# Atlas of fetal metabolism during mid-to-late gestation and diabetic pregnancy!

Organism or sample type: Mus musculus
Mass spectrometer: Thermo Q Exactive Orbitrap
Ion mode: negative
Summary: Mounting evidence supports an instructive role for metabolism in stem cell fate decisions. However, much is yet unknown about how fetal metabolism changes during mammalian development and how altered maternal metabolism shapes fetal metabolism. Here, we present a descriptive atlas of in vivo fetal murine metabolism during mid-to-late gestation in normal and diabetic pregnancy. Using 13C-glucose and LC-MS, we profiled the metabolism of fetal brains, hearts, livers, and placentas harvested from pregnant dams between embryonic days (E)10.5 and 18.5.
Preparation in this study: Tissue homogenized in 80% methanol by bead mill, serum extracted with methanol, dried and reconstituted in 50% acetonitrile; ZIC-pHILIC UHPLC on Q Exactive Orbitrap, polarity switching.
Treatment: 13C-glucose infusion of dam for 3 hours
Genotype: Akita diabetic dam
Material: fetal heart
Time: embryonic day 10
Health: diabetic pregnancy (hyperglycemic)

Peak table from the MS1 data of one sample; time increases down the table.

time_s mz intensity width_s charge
395 217.038 1.7e5 16 -
395 285.044 1.6e5 13 -
395 146.081 1.6e5 22 -
395 320.091 1.4e5 23 -
395 96.942 1.4e5 19 -
395 306.012 1.3e5 19 -
395 181.027 1.3e5 39 -
395 181.024 1.2e5 19 -
395 330.917 1.1e5 16 -
395 207.028 1.0e5 22 -
395 152.882 1.0e5 16 -
395 234.995 9.6e4 13 -
395 188.091 9.5e4 19 -
395 150.885 9.4e4 16 -
395 320.076 9.3e4 19 -
395 209.069 8.0e4 16 -
395 290.006 7.6e4 16 -
395 161.055 7.6e4 13 -
395 292.003 7.3e4 13 -
395 194.031 7.1e4 16 -
395 303.001 7.0e4 13 -
395 158.039 6.9e4 35 -
395 312.907 6.7e4 23 -
395 229.070 6.5e4 26 -
395 363.970 6.5e4 16 -
395 178.024 6.5e4 16 -
395 238.006 6.5e4 13 -
395 361.973 6.4e4 16 -
395 163.001 5.9e4 23 -
395 78.957 5.2e4 32 -
395 141.979 5.2e4 13 -
395 289.068 5.1e4 19 -
395 230.045 4.7e4 13 -
395 165.836 4.6e4 13 -
395 259.058 4.5e4 13 -
395 191.033 4.4e4 16 -
395 110.974 4.4e4 16 -
395 153.029 4.3e4 29 -
395 204.050 4.3e4 16 -
395 300.038 4.2e4 13 -
